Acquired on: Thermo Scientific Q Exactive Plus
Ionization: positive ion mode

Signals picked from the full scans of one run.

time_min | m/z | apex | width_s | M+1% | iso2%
10.61 | 554.3459 | 2.6e6 | 6 | 69 | -
10.61 | 556.0882 | 2.2e6 | 3 | 34 | -
10.61 | 560.3453 | 2.2e6 | 4 | 35 | -
10.61 | 568.8584 | 2.1e6 | 4 | 37 | -
10.61 | 564.6017 | 2.1e6 | 4 | 35 | -
10.61 | 560.0943 | 1.9e6 | 4 | 72 | -
10.61 | 564.3506 | 1.9e6 | 4 | 78 | -
10.61 | 555.8371 | 1.9e6 | 3 | - | -
10.61 | 573.6161 | 1.6e6 | 4 | - | -
10.61 | 565.0079 | 1.5e6 | 4 | - | -
10.61 | 548.2987 | 1.5e6 | 9 | 52 | -
10.61 | 546.0833 | 1.2e6 | 5 | - | -
10.61 | 559.3323 | 1.2e6 | 4 | 90 | -
10.61 | 550.0893 | 1.2e6 | 6 | 63 | -
10.61 | 605.3611 | 1.2e6 | 4 | 58 | -
10.61 | 519.7975 | 1.2e6 | 5 | - | -
10.61 | 535.8270 | 1.0e6 | 6 | 61 | -
10.61 | 541.8271 | 9.7e5 | 4 | - | -
10.61 | 541.5761 | 9.7e5 | 5 | 76 | -
10.61 | 545.8327 | 9.5e5 | 5 | 80 | -
10.61 | 537.5701 | 9.3e5 | 5 | - | -
10.61 | 555.0984 | 9.3e5 | 5 | - | -
10.61 | 537.8208 | 7.3e5 | 5 | - | -
10.61 | 565.6766 | 6.9e5 | 4 | - | -
10.61 | 511.2848 | 6.0e5 | 6 | 38 | -
10.61 | 733.1162 | 4.7e5 | 5 | 99 | -
10.62 | 568.6075 | 2.1e6 | 4 | 71 | -
10.62 | 464.2849 | 5.7e5 | 4 | - | -
10.63 | 576.8222 | 2.2e6 | 4 | 57 | -
10.63 | 568.3084 | 1.0e6 | 4 | 60 | -
10.63 | 541.6518 | 5.6e5 | 6 | 102 | -
10.64 | 565.6032 | 3.2e6 | 5 | - | -
10.64 | 565.3523 | 2.9e6 | 5 | 66 | -
10.64 | 579.8647 | 2.1e6 | 4 | - | -
10.64 | 566.3419 | 2.0e6 | 6 | 86 | -
10.64 | 575.6083 | 2.0e6 | 4 | 36 | -
10.64 | 571.3518 | 1.9e6 | 6 | - | -
10.64 | 584.6228 | 1.8e6 | 3 | - | -
10.64 | 579.6139 | 1.7e6 | 4 | 86 | -
10.64 | 571.1009 | 1.6e6 | 4 | 75 | -
10.64 | 585.3587 | 1.6e6 | 4 | 86 | -
10.64 | 567.0948 | 1.6e6 | 4 | 36 | -
10.64 | 566.8435 | 1.4e6 | 4 | 93 | -
10.64 | 575.3586 | 1.3e6 | 4 | 108 | -
10.64 | 561.3477 | 1.1e6 | 5 | - | -
10.64 | 552.8333 | 1.1e6 | 4 | - | -
10.64 | 556.8394 | 1.1e6 | 6 | 61 | -
10.64 | 557.0901 | 1.1e6 | 5 | - | -
10.64 | 547.0844 | 1.0e6 | 6 | - | -
10.64 | 546.8335 | 9.8e5 | 6 | 75 | -
10.64 | 566.1047 | 9.7e5 | 5 | - | -
10.64 | 552.5826 | 9.5e5 | 5 | 72 | -
10.64 | 548.3260 | 8.7e5 | 5 | 75 | -
10.64 | 571.8529 | 6.1e5 | 4 | - | -
10.64 | 560.6677 | 5.8e5 | 5 | 90 | -
10.64 | 554.9924 | 5.3e5 | 5 | 83 | -
10.64 | 542.5768 | 4.7e5 | 5 | 49 | -
10.66 | 579.6830 | 1.4e6 | 4 | 84 | -
10.66 | 561.0959 | 1.0e6 | 6 | 76 | -
10.66 | 548.5765 | 1.0e6 | 5 | - | -
10.66 | 574.0075 | 8.0e5 | 4 | 104 | -
10.66 | 696.3434 | 7.5e5 | 4 | 30 | -
10.66 | 747.7911 | 5.0e5 | 5 | 97 | -
10.67 | 271.0601 | 1.1e6 | 6 | - | -
10.67 | 627.3739 | 1.0e6 | 4 | 65 | -
10.68 | 594.8767 | 4.3e6 | 4 | 82 | -
10.68 | 582.3577 | 2.2e6 | 4 | 36 | -
10.68 | 578.1009 | 1.9e6 | 4 | - | -
10.68 | 586.6145 | 1.8e6 | 4 | 37 | -
10.68 | 577.8498 | 1.7e6 | 3 | 84 | -
10.68 | 586.3630 | 1.7e6 | 4 | 76 | -
10.68 | 590.6203 | 1.7e6 | 4 | 83 | -
10.68 | 595.6290 | 1.6e6 | 4 | - | -
10.68 | 582.1070 | 1.5e6 | 4 | 98 | -
10.68 | 570.3119 | 1.5e6 | 7 | 52 | -
10.68 | 541.8103 | 1.3e6 | 5 | 36 | -
10.68 | 568.0964 | 1.1e6 | 4 | - | -
10.68 | 532.7956 | 1.0e6 | 6 | 59 | -
10.68 | 558.0912 | 1.0e6 | 6 | - | -
10.68 | 559.5835 | 9.3e5 | 5 | - | -
10.68 | 567.8458 | 8.9e5 | 6 | 75 | -
10.68 | 563.5894 | 8.8e5 | 5 | 86 | -
10.68 | 195.1380 | 8.2e5 | 11 | 15 | -
10.68 | 524.2822 | 7.3e5 | 5 | 47 | -
10.68 | 578.6033 | 6.1e5 | 4 | - | -
10.68 | 559.8338 | 5.6e5 | 4 | - | -
10.68 | 230.1752 | 5.6e5 | 10 | - | -
10.68 | 213.1485 | 5.1e5 | 12 | - | -
10.68 | 462.6825 | 5.0e5 | 3 | - | -
10.70 | 576.6095 | 3.4e6 | 5 | - | -
10.70 | 576.8600 | 2.1e6 | 6 | - | -
10.70 | 590.8712 | 2.0e6 | 4 | - | -
10.70 | 581.0184 | 1.9e6 | 6 | 93 | -
10.70 | 598.8348 | 1.7e6 | 4 | 62 | -
10.70 | 600.0337 | 1.5e6 | 4 | 97 | -
10.70 | 594.3618 | 1.3e6 | 7 | 89 | -
10.70 | 563.8406 | 1.2e6 | 4 | - | -
10.70 | 572.3534 | 1.2e6 | 5 | - | -
10.70 | 577.1110 | 1.2e6 | 5 | - | -
10.70 | 303.1703 | 1.2e6 | 4 | 16 | -
